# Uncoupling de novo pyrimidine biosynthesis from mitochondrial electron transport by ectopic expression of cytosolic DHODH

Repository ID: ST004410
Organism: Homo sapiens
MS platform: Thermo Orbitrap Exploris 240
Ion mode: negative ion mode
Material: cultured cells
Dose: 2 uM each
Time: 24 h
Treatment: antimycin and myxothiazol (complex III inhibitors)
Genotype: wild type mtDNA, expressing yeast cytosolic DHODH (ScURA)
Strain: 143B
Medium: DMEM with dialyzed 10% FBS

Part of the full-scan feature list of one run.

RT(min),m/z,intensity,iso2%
8.86,216.928,8.7e5,-
8.86,161.046,4.9e5,-
8.87,782.808,1.3e6,-
8.87,255.229,4.7e5,-
8.87,115.040,4.0e5,-
8.89,194.941,1.2e6,-
8.89,392.904,4.1e5,-
8.91,132.946,1.5e6,-
8.91,174.947,3.9e5,-
8.91,88.004,3.8e5,-
8.91,156.946,3.6e5,-
8.92,128.035,8.2e5,-
8.94,226.863,6.9e5,-
8.94,112.986,6.2e5,-
8.94,221.060,5.2e5,-
8.94,230.991,4.3e5,-
8.94,668.887,2.2e5,-
8.95,115.004,8.9e5,-
8.95,472.933,4.1e5,-
8.97,374.956,3.7e5,-
8.97,308.057,1.9e5,-
8.97,162.982,1.6e5,-
8.98,276.980,5.7e5,-
8.98,74.025,4.9e5,-
9.00,98.967,9.4e5,-
9.00,68.996,1.7e5,-
9.02,71.014,2.6e5,-
9.02,480.981,2.2e5,-
9.02,88.040,2.1e5,-
9.03,608.836,4.6e5,-
9.05,534.804,2.8e5,-
9.05,255.237,2.4e5,-
9.05,510.848,1.8e5,-
9.06,171.139,4.3e5,-
9.06,425.080,3.1e5,-
9.06,185.155,1.8e5,-
9.08,189.052,3.6e5,-
9.08,624.800,3.2e5,-
9.08,198.918,2.5e5,-
9.08,61.002,2.2e5,-
9.09,630.817,2.1e5,-
9.11,168.991,1.3e6,-
9.11,356.999,9.7e5,-
9.11,289.033,9.3e5,-
9.11,387.009,6.1e5,-
9.11,266.968,4.0e5,-
9.11,185.118,2.6e5,-
9.13,428.856,1.8e5,-
9.14,272.934,6.8e5,-
9.14,282.020,4.5e5,-
9.14,163.062,3.0e5,-
9.14,297.244,2.3e5,-
9.14,61.005,1.8e5,-
9.16,532.841,2.6e5,-
9.16,269.249,1.6e5,-
9.16,143.071,1.5e5,-
9.17,199.969,5.2e5,-
9.17,131.035,2.3e5,-
9.17,113.024,2.1e5,-
9.17,174.947,1.5e5,-
9.20,663.025,2.3e5,-
9.20,134.047,1.7e5,-
9.22,281.979,1.7e5,-
9.23,184.002,4.9e5,-
9.23,625.934,4.7e5,-
9.23,62.783,4.2e5,-
9.23,723.910,3.8e5,-
9.23,191.020,1.1e5,-
9.25,263.475,1.7e6,-
9.25,61.000,5.8e5,-
9.25,157.123,2.4e5,-
9.25,241.217,2.3e5,-
9.25,161.046,2.1e5,-
9.25,87.045,2.1e5,-
9.25,641.911,1.6e5,-
9.27,701.942,6.6e5,-
9.27,60.986,5.5e5,-
9.27,545.968,2.8e5,-
9.27,561.908,2.8e5,-
9.27,264.474,2.8e5,-
9.27,90.971,2.7e5,-
9.27,88.004,2.5e5,-
9.27,562.906,1.9e5,-
9.27,128.997,1.6e5,-
9.27,126.498,1.4e5,-
9.28,723.925,5.7e5,-
9.28,272.000,1.6e5,-
9.30,604.968,2.8e5,-
9.30,681.952,2.8e5,-
9.30,85.030,1.6e5,-
9.31,500.971,5.9e5,-
9.31,543.935,2.7e5,-
9.31,516.973,2.6e5,-
9.33,625.948,8.7e5,-
9.33,527.970,4.5e5,-
9.34,308.978,2.1e5,-
9.34,236.903,1.7e5,-
9.36,128.035,4.2e5,-
9.36,821.900,3.1e5,-
9.36,739.889,1.5e5,-
9.36,102.056,1.0e5,-
9.37,61.000,5.1e5,-
9.37,319.044,3.4e5,-
9.37,742.068,2.5e5,-
9.37,417.020,1.4e5,-
9.39,60.986,6.1e5,-
9.39,61.001,1.9e5,-
9.39,131.035,1.3e5,-
9.41,349.053,2.4e5,-
9.42,476.958,3.9e5,-
9.42,434.986,3.9e5,-
9.44,519.052,9.1e5,-
9.44,454.976,6.6e5,-
9.44,378.981,3.7e5,-
9.44,766.018,2.1e5,-
9.44,269.249,1.7e5,-
9.44,672.912,1.7e5,-
9.44,86.025,1.4e5,-
9.44,552.953,1.3e5,-
9.45,60.991,9.1e5,-
9.45,574.935,4.1e5,-
9.45,275.089,3.6e5,-
9.45,356.989,2.7e5,-
9.45,416.965,1.7e5,-
9.45,96.009,1.3e5,-
9.45,538.109,1.1e5,-
9.47,440.132,3.2e5,-
9.47,170.997,2.2e5,-
9.47,255.237,1.9e5,-
9.47,166.994,1.3e5,-
9.48,401.050,7.9e5,-
9.48,563.113,7.2e5,-
9.50,285.073,1.1e6,-
9.50,61.000,5.9e5,-
9.51,358.947,3.8e5,-
9.51,308.057,1.6e5,-
9.51,113.024,1.4e5,-
9.53,197.895,1.0e6,-
9.53,178.884,6.5e5,-
9.53,532.841,4.4e5,-
9.53,194.900,3.8e5,-
9.53,274.872,3.5e5,-
9.53,284.911,3.5e5,-
9.53,194.906,3.2e5,-
9.53,219.563,2.4e5,-
9.55,489.076,5.6e5,-
9.55,297.244,2.0e5,-
9.55,184.961,2.0e5,-
9.55,131.035,1.7e5,-
9.56,402.010,6.0e5,-
9.56,168.981,4.4e5,-
9.56,149.009,2.4e5,-
9.56,293.176,1.4e5,-
9.58,198.918,3.8e5,-
9.58,282.963,3.6e5,-
9.58,336.887,3.6e5,-
9.58,370.978,2.8e5,-
9.58,257.240,2.5e5,-
9.58,289.068,1.5e5,-
9.59,238.910,2.4e5,-
9.61,282.953,2.8e5,-
9.61,392.892,2.6e5,-
9.61,434.864,2.6e5,-
9.61,87.045,1.2e5,-
9.64,305.069,3.6e5,-
9.66,667.065,7.5e5,-
9.66,669.060,4.0e5,-
9.66,709.122,1.9e5,-
9.66,633.127,1.8e5,-
9.67,611.145,1.2e6,-
9.67,744.084,2.7e5,-
9.67,134.047,1.4e5,-
9.69,227.202,3.6e5,-
9.70,668.067,3.3e5,-
9.72,275.088,4.3e5,-
9.72,118.952,3.1e5,-
9.73,174.947,3.0e5,-
9.73,465.982,2.6e5,-
9.73,239.140,2.4e5,-
9.73,115.004,1.6e5,-
9.73,136.962,1.6e5,-
9.75,71.014,2.5e5,-
9.77,588.075,4.0e5,-
9.78,61.000,6.4e5,-
9.78,158.944,2.0e5,-
9.80,60.986,4.6e5,-
9.80,297.244,2.7e5,-
9.80,118.051,1.4e5,-
9.81,166.054,6.8e5,-
9.81,78.959,5.9e5,-
9.81,90.971,1.9e5,-
9.83,88.988,6.0e5,-
9.83,261.073,5.3e5,-
9.83,344.038,4.9e5,-
9.83,229.047,3.2e5,-
9.83,85.030,1.9e5,-
9.84,166.975,3.9e5,-
9.84,255.237,2.1e5,-
9.84,338.988,2.1e5,-
9.86,247.057,1.1e6,-
9.86,228.051,9.7e5,-
9.86,60.987,5.4e5,-
9.86,414.044,2.6e5,-
9.86,196.939,1.5e5,-
9.88,138.971,7.2e5,-
9.89,194.937,7.0e5,-
9.89,264.943,5.3e5,-
9.89,602.921,3.0e5,-
9.89,174.937,2.4e5,-
9.89,520.908,2.3e5,-
9.89,293.176,1.3e5,-
9.92,504.930,7.6e5,-
9.92,88.004,2.2e5,-
9.94,472.977,5.1e5,-
9.94,504.943,4.4e5,-
9.94,281.161,1.2e5,-
9.95,98.967,5.6e5,-
9.95,580.928,5.5e5,-
9.95,402.994,5.2e5,-
9.95,374.980,1.2e5,-
9.97,196.885,7.4e5,-
9.97,118.942,2.3e5,-
9.97,394.966,1.9e5,-
9.98,216.909,1.4e6,-
9.98,602.909,5.9e5,-
9.98,98.956,5.7e5,-
9.98,195.927,3.7e5,-
9.98,492.934,2.6e5,-
9.98,758.986,2.2e5,-
9.98,176.917,2.1e5,-
9.98,308.048,1.7e5,-
10.00,251.962,3.0e5,-
10.02,272.924,5.1e5,-
10.02,539.984,2.7e5,-
10.03,288.987,1.1e6,-
10.03,129.019,5.4e5,-
10.03,216.919,4.1e5,-
10.06,111.009,1.6e6,-
10.06,442.017,1.0e6,-
10.08,157.087,1.8e5,-
10.09,602.921,2.0e5,-
10.13,191.025,2.4e5,-
10.14,156.946,2.1e5,-
10.16,604.070,7.0e5,-
10.16,339.991,2.1e5,-
10.17,194.906,1.0e6,-
10.17,226.862,5.6e5,-
10.17,601.936,3.1e5,-
10.17,360.970,3.0e5,-
10.17,184.955,2.6e5,-
10.17,290.945,2.4e5,-
10.17,157.087,2.2e5,-
10.17,166.994,2.1e5,-
10.17,100.986,2.0e5,-
10.20,216.928,3.3e5,-
10.20,503.947,2.7e5,-
10.20,185.118,1.8e5,-
10.22,184.961,2.2e5,-
10.22,579.954,1.9e5,-
10.22,255.237,1.9e5,-
10.24,60.999,6.5e5,-
10.24,503.959,5.2e5,-
10.27,251.470,4.3e5,-
10.28,368.999,4.3e5,-
10.28,118.952,2.3e5,-
10.30,60.999,7.2e5,-
10.30,158.944,2.0e5,-
10.30,87.045,1.2e5,-
10.31,176.936,2.5e5,-
10.31,264.952,2.5e5,-
10.35,304.079,3.0e5,-
10.36,314.906,1.4e5,-
10.38,90.971,3.1e5,-
10.38,195.906,2.0e5,-
10.38,293.176,1.4e5,-
10.38,102.056,1.3e5,-
10.38,185.155,1.3e5,-
10.38,269.249,1.1e5,-
10.41,136.962,1.8e5,-
10.42,174.947,1.8e5,-
10.42,88.004,1.7e5,-
10.44,196.939,4.5e5,-
10.47,294.916,3.0e5,-
10.47,156.946,2.2e5,-
10.49,74.025,3.3e5,-
10.49,257.240,2.3e5,-
10.49,255.237,2.1e5,-
10.50,306.077,1.6e5,-
10.52,60.986,7.3e5,-
10.52,157.087,1.6e5,-
10.53,61.000,6.0e5,-
10.53,166.054,5.4e5,-
10.53,241.217,1.7e5,-
10.55,237.125,5.4e5,-
10.55,505.988,1.2e5,-
10.57,698.986,2.5e5,-
10.57,185.118,2.1e5,-
10.58,156.946,2.7e5,-
10.60,601.009,6.2e5,-
10.60,89.043,1.6e5,-
10.61,64.337,4.6e5,-
10.61,577.903,2.5e5,-
10.61,622.991,2.2e5,-
10.61,565.947,2.1e5,-
10.61,561.489,1.7e5,-
10.61,157.087,1.6e5,-
10.61,61.006,1.5e5,-
10.63,196.895,1.3e6,-
10.63,641.943,3.9e5,-
10.63,274.882,2.6e5,-
10.63,442.016,2.4e5,-
10.63,281.248,2.2e5,-
10.63,86.025,1.5e5,-
10.64,271.473,3.5e5,-
10.64,619.960,1.9e5,-
10.66,216.854,6.6e5,-
10.66,226.863,5.4e5,-
10.66,274.872,5.1e5,-
10.66,117.929,4.2e5,-
10.66,194.946,3.5e5,-
10.66,197.895,3.5e5,-
10.67,543.965,1.0e6,-
10.67,523.987,3.7e5,-
10.67,559.930,3.3e5,-
10.67,88.040,1.5e5,-
10.69,543.953,9.0e5,-
10.69,253.217,2.7e5,-
10.69,229.988,1.5e5,-
10.71,134.895,2.2e5,-
10.71,128.997,1.9e5,-
10.74,61.004,2.2e5,-
10.74,281.249,1.7e5,-
10.75,195.906,3.0e5,-
10.80,269.249,1.7e5,-
10.82,216.928,1.9e5,-
10.82,237.134,1.9e5,-
10.82,158.944,1.8e5,-
10.83,227.992,4.2e5,-
10.83,90.971,2.5e5,-
10.85,182.964,5.8e5,-
10.85,226.864,4.3e5,-
10.85,103.999,1.2e5,-
10.86,154.062,3.5e5,-
10.88,96.960,2.6e5,-
10.88,224.916,1.9e5,-
10.88,157.123,1.7e5,-
10.88,118.952,1.3e5,-
10.89,88.004,2.5e5,-
10.89,76.970,1.9e5,-
10.89,131.035,1.6e5,-
10.89,122.968,1.2e5,-
10.91,229.988,1.7e5,-
10.91,136.962,1.3e5,-
10.94,165.041,1.6e5,-
10.97,85.030,1.8e5,-
10.99,89.043,1.5e5,-
10.99,281.160,1.4e5,-
11.00,293.176,1.5e5,-
11.04,156.946,3.8e5,-
11.04,255.237,2.1e5,-
11.05,131.071,1.1e5,-
11.10,153.067,3.6e5,-
11.10,239.140,2.8e5,-
11.10,257.240,2.5e5,-
11.10,237.134,2.2e5,-
11.10,241.217,2.0e5,-
11.10,269.249,2.0e5,-
11.10,111.009,1.9e5,-
11.10,281.249,1.7e5,-
11.10,230.914,1.5e5,-
11.10,162.960,1.5e5,-
11.11,60.986,7.5e5,-
11.11,470.879,2.4e5,-
11.11,184.961,1.9e5,-
11.13,235.121,1.5e5,-
11.14,297.243,2.4e5,-
11.14,157.087,2.0e5,-
11.16,71.014,1.4e5,-
11.18,342.044,2.3e5,-
11.18,102.056,1.2e5,-
11.19,226.863,4.8e5,-
11.19,185.118,2.2e5,-
11.19,103.999,1.0e5,-
11.21,60.009,5.5e5,-
11.21,185.155,1.4e5,-
11.24,496.026,5.3e5,-
11.24,518.008,2.6e5,-
11.25,174.959,2.1e5,-
11.27,240.051,2.8e5,-
11.27,316.897,2.8e5,-
11.27,85.029,1.5e5,-
11.27,115.004,1.4e5,-
11.28,265.057,1.7e5,-
11.28,143.071,1.5e5,-
11.30,185.091,2.3e5,-
11.30,416.866,1.9e5,-
11.30,176.961,1.3e5,-
11.32,82.030,2.2e5,-
11.33,343.043,6.4e5,-
11.33,294.916,5.5e5,-
